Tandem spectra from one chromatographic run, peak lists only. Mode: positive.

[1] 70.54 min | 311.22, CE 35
    253.187	42
    265.171	59
    275.257	112
    293.248	999

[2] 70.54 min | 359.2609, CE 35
    201.239	65
    233.023	52
    251.264	109
    253.025	47
    265.230	133
    270.287	49
    323.369	159
    341.326	999

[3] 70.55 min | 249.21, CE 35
    114.889	109
    116.896	121
    172.919	999
    174.869	80
    231.117	93

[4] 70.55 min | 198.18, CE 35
    66.941	93
    68.878	436
    80.891	466
    82.979	999
    93.042	541
    94.997	602
    106.922	663
    110.120	218
    120.897	613
    124.136	150
    125.093	400
    128.013	579
    135.095	507
    156.150	435
    161.134	85
    171.087	173
    180.015	879
    181.054	157

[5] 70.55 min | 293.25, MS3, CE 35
    107.048	84
    162.981	197
    179.347	219
    191.070	70
    193.339	65
    195.243	85
    196.955	233
    205.345	122
    206.880	40
    209.341	83
    221.023	80
    233.406	158
    235.284	445
    249.381	308
    251.162	171
    275.192	999

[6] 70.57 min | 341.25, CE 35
    305.205	50
    323.276	999

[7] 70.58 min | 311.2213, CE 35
    181.046	52
    223.190	58
    253.266	92
    275.211	148
    293.262	999

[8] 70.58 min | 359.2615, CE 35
    251.284	96
    315.358	57
    323.208	50
    341.293	999

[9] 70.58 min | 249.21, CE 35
    116.845	169
    173.009	999
    231.033	188

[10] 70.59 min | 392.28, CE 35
    129.011	168
    149.052	999
    149.988	292
    156.883	91
    166.931	245
    168.000	292
    185.193	138
    213.102	86
    235.766	159
    239.039	161
    247.035	185
    320.053	181
    343.096	318
    351.257	137
    357.117	224
    372.061	237
    374.177	572
    375.055	244

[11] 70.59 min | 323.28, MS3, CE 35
    95.060	95
    98.948	58
    107.075	119
    113.226	137
    135.336	106
    149.047	130
    169.143	443
    175.100	72
    183.077	132
    197.092	147
    199.112	91
    245.181	411
    247.354	705
    264.834	83
    267.339	57
    287.252	326
    295.326	157
    305.354	999

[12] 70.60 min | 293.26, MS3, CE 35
    93.071	61
    145.090	91
    159.471	212
    193.178	77
    197.149	104
    203.129	132
    205.104	147
    209.389	214
    215.296	43
    217.469	64
    219.174	94
    229.275	133
    235.215	346
    237.017	234
    239.360	279
    250.959	71
    257.233	449
    275.241	999

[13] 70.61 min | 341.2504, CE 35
    323.324	999

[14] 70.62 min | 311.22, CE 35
    275.190	188
    293.249	999

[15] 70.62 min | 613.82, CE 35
    260.936	791
    353.158	380
    542.182	605
    552.457	804
    566.550	238
    595.548	999

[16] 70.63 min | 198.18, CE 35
    68.968	340
    82.979	780
    91.097	187
    92.961	207
    94.941	520
    96.964	999
    100.058	521
    107.054	306
    110.879	598
    114.068	584
    121.044	691
    122.981	162
    125.082	317
    128.014	213
    135.057	433
    156.102	259
    162.023	166
    180.161	395

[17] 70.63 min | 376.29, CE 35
    148.980	237
    169.054	184
    193.222	169
    255.215	86
    259.220	127
    260.154	100
    273.271	136
    286.162	435
    291.260	86
    308.936	169
    313.305	192
    324.327	228
    327.233	163
    330.064	91
    336.249	80
    339.810	215
    341.196	999
    359.386	170

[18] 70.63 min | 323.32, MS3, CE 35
    108.847	75
    121.066	157
    135.070	401
    157.253	100
    168.833	206
    171.172	104
    173.172	80
    177.247	121
    181.123	75
    183.378	233
    196.827	221
    209.674	126
    211.246	280
    227.330	263
    233.712	212
    247.413	668
    277.157	132
    305.251	999

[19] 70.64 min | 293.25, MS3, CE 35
    141.072	77
    215.138	75
    217.339	237
    221.137	49
    257.445	107
    265.044	135
    275.186	999

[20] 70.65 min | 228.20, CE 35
    175.192	477
    193.162	999
    210.147	416
    211.054	906

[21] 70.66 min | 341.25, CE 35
    247.201	42
    323.312	999

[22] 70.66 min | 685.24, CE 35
    356.100	207
    437.423	316
    474.051	999
    487.480	183
    528.560	526
    589.168	286
    598.030	185
    648.833	275
    667.923	512

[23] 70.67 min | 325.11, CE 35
    238.163	40
    268.127	860
    269.165	999
    288.885	122
    307.232	195

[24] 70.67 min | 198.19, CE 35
    67.022	117
    80.915	635
    83.002	592
    85.897	146
    92.993	359
    94.943	336
    97.091	999
    99.894	649
    107.005	369
    111.008	198
    120.941	453
    124.012	214
    124.996	129
    127.914	362
    138.096	147
    170.079	102
    181.173	198
    196.143	113

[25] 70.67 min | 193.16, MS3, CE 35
    135.052	64
    149.240	56
    175.215	999

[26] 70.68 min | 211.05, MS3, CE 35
    109.161	68
    132.992	55
    135.214	53
    151.049	107
    175.172	484
    193.117	999

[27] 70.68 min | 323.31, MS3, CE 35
    128.872	78
    135.037	189
    143.050	169
    154.942	731
    156.959	371
    169.086	999
    175.381	297
    189.139	262
    197.338	175
    198.972	215
    205.177	277
    209.175	227
    241.251	112
    247.254	174
    267.021	128
    279.347	103
    295.357	604
    305.364	713

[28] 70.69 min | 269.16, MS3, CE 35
    212.104	313
    213.081	999
    253.217	155

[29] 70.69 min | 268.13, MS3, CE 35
    212.038	999
    213.040	135

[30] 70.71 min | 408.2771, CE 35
    138.940	108
    170.945	218
    183.115	234
    187.148	516
    194.143	257
    257.139	519
    294.347	185
    296.982	142
    302.962	480
    318.129	434
    337.367	131
    341.122	602
    350.361	143
    355.330	999
    391.265	241

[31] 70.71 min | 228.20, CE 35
    175.084	581
    186.964	49
    193.093	999
    210.149	384
    211.156	823

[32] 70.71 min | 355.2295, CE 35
    199.100	43
    314.038	74
    337.320	999

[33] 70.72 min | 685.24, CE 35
    353.651	290
    354.939	263
    369.268	130
    429.392	257
    470.290	413
    554.414	474
    555.168	889
    595.390	788
    616.935	434
    629.089	824
    631.309	999

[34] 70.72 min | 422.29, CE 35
    137.168	274
    169.058	114
    183.056	193
    203.236	312
    251.089	178
    254.892	204
    265.113	264
    297.293	175
    311.225	114
    332.218	142
    337.115	271
    355.406	138
    359.288	205
    369.313	114
    373.150	209
    391.023	160
    404.184	999
    405.262	580

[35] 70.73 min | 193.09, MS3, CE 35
    81.071	50
    95.125	87
    119.027	79
    132.981	77
    146.907	149
    175.191	999

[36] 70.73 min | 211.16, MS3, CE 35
    81.002	47
    108.853	57
    110.912	58
    114.972	62
    146.823	52
    175.071	414
    193.159	999

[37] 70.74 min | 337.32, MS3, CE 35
    104.901	47
    136.884	79
    181.233	47
    184.980	47
    189.326	66
    223.418	92
    225.216	51
    235.173	154
    237.216	76
    242.885	153
    279.349	80
    301.214	187
    319.232	999

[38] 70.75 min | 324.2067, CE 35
    268.228	999

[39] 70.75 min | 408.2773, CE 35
    160.946	109
    183.100	108
    199.015	170
    206.247	124
    231.079	142
    274.810	145
    283.131	97
    323.227	420
    337.393	298
    341.285	460
    355.253	104
    367.002	220
    368.904	72
    372.884	447
    377.103	77
    389.196	56
    390.450	999
    391.241	195

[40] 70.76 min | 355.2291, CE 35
    243.244	59
    261.209	50
    313.745	166
    337.279	999

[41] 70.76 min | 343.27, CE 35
    145.055	60
    325.326	999

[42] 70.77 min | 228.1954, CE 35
    96.884	44
    132.977	42
    175.149	522
    186.916	47
    193.168	999
    210.227	435
    211.075	747

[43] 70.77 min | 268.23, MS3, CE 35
    212.115	999
    252.221	72

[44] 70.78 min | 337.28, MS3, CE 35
    129.275	90
    141.216	197
    155.291	110
    167.228	51
    169.105	52
    182.940	58
    187.124	106
    195.195	345
    197.026	104
    223.361	164
    224.990	178
    227.337	357
    239.218	63
    243.397	176
    295.169	52
    301.225	285
    309.201	181
    319.433	999

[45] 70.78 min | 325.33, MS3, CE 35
    100.987	66
    109.207	106
    116.993	107
    118.254	72
    143.122	157
    145.003	116
    169.063	109
    191.283	263
    225.049	278
    247.353	349
    279.078	85
    283.377	238
    307.314	999

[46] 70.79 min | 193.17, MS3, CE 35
    133.369	47
    146.919	63
    175.192	999

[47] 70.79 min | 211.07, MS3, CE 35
    95.156	110
    111.961	66
    119.001	86
    125.151	57
    127.062	62
    132.764	110
    137.228	57
    147.146	206
    175.112	744
    193.142	999

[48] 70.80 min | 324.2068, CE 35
    268.251	999

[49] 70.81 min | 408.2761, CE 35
    133.054	236
    167.097	80
    171.057	153
    243.268	562
    289.985	274
    302.905	92
    322.959	149
    325.266	87
    327.311	70
    341.023	65
    343.160	71
    349.420	92
    356.396	113
    366.390	165
    373.340	360
    390.286	999
    391.346	456
    400.125	288

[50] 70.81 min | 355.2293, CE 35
    261.313	63
    313.737	90
    337.178	999

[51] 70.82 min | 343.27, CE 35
    325.340	999

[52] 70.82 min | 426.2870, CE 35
    135.017	46
    268.039	176
    281.195	130
    296.187	51
    304.274	70
    314.312	61
    357.364	188
    366.335	157
    377.190	77
    391.050	63
    408.138	999
    409.209	58

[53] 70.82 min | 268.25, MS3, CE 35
    212.101	999
    252.121	87

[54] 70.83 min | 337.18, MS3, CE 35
    123.071	531
    158.876	498
    167.299	341
    183.157	201
    184.950	206
    187.367	164
    214.581	341
    221.160	287
    237.090	71
    243.237	869
    253.211	366
    255.167	164
    263.350	133
    273.241	259
    295.486	211
    307.583	245
    309.394	746
    319.415	999

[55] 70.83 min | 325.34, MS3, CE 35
    118.105	65
    135.150	58
    151.238	55
    156.922	47
    169.014	55
    171.163	110
    225.114	295
    237.052	56
    247.351	345
    307.412	999

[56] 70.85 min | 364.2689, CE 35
    121.043	80
    137.066	99
    179.055	106
    211.134	288
    239.100	67
    295.318	103
    305.084	432
    315.075	348
    318.054	220
    323.136	361
    328.904	112
    345.978	352
    347.159	999

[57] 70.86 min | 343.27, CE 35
    325.369	999

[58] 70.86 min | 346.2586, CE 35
    167.163	321
    185.215	278
    197.221	402
    223.142	215
    251.180	488
    257.133	156
    269.178	502
    275.182	799
    279.333	431
    290.353	151
    293.310	999
    297.224	521
    300.124	306
    302.175	431
    309.086	150
    315.206	391
    327.953	945
    328.761	273

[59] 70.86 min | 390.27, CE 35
    169.193	47
    172.872	78
    265.100	43
    275.099	63
    312.839	45
    337.158	125
    341.351	957
    345.291	42
    349.208	107
    354.120	127
    355.213	999
    358.961	47
    370.204	45
    372.221	99
    373.190	442

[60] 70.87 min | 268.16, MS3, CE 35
    212.074	999
    252.213	53

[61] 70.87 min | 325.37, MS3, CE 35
    110.825	92
    123.075	179
    141.044	82
    143.009	54
    149.249	307
    156.976	63
    171.429	53
    173.073	55
    175.109	112
    183.257	81
    184.866	156
    201.104	91
    207.164	55
    229.325	232
    247.310	158
    248.957	56
    307.240	999

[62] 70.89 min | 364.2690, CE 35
    111.081	73
    122.920	435
    133.044	209
    164.979	122
    171.084	127
    237.110	143
    277.061	60
    279.265	147
    292.958	126
    305.220	776
    319.264	165
    328.847	181
    346.141	999
    347.100	894

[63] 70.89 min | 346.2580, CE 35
    122.934	193
    141.044	221
    158.825	156
    185.088	62
    188.072	75
    190.918	140
    209.003	102
    211.141	219
    263.217	65
    275.182	999
    285.124	146
    293.260	395
    297.138	733
    308.918	71
    310.184	94
    328.059	390
    329.003	510
    337.776	63

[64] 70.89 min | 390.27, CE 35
    341.366	999
    355.145	563
    358.859	43
    372.056	78
    373.270	240

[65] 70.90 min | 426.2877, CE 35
    161.834	573
    175.209	180
    245.298	209
    252.839	356
    273.215	360
    289.295	267
    293.983	482
    335.395	329
    339.306	664
    382.252	491
    383.269	514
    385.057	639
    390.254	239
    395.072	401
    396.405	411
    408.351	999
    409.209	690
    417.496	390

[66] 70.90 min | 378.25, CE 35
    132.966	125
    147.140	161
    151.028	185
    161.103	193
    171.179	131
    197.146	257
    211.026	106
    265.227	112
    277.242	324
    285.288	138
    289.118	120
    309.135	212
    329.094	126
    343.107	215
    350.372	137
    357.230	197
    360.245	999
    361.208	449

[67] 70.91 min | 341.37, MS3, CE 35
    128.970	47
    135.157	80
    177.204	51
    323.228	999

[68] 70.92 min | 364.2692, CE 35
    126.929	114
    135.118	114
    138.957	113
    179.030	121
    191.217	102
    203.018	82
    211.054	91
    217.120	94
    259.129	101
    277.098	88
    287.049	206
    291.050	90
    295.175	95
    305.231	971
    329.007	187
    334.063	300
    346.115	999
    347.201	715

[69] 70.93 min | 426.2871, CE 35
    176.950	453
    184.973	999
    189.043	233
    199.222	127
    255.136	316
    272.865	604
    305.915	143
    323.330	717
    330.737	324
    345.097	167
    352.115	612
    372.983	859
    377.338	378
    389.992	355
    391.082	489
    408.263	946

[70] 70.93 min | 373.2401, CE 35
    202.997	49
    231.031	43
    234.272	66
    243.125	41
    245.094	41
    255.070	128
    260.802	55
    265.051	44
    267.294	63
    281.269	108
    309.183	108
    313.062	107
    324.362	76
    327.246	93
    338.120	42
    339.335	57
    355.220	999
    356.085	119

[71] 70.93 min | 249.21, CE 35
    116.909	194
    132.921	83
    171.130	42
    172.914	999
    174.880	89
    188.909	48
    203.255	57
    230.969	301

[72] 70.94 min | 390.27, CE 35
    134.875	77
    147.060	47
    170.025	55
    227.163	41
    248.187	70
    310.199	65
    319.279	41
    331.326	41
    335.180	58
    341.317	832
    344.202	45
    345.010	42
    355.166	999
    359.201	331
    362.428	77
    372.912	803

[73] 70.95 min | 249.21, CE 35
    100.869	317
    115.094	75
    151.011	55
    172.920	999
    174.940	212
    205.050	120
    219.059	89
    231.119	186
    237.187	90

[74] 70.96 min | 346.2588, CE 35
    161.190	192
    179.023	137
    196.992	159
    211.135	139
    215.180	124
    223.169	334
    241.172	133
    242.897	119
    249.215	137
    251.152	383
    261.288	119
    275.226	595
    279.198	340
    293.293	770
    297.188	461
    315.146	140
    328.312	999
    337.843	212

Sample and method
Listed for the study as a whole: food metagenome, blank sample
Instrument: LTQ-FT (Thermo Fisher Scientific)
Sample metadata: organism: food metagenome; food: Liquid milk
Study: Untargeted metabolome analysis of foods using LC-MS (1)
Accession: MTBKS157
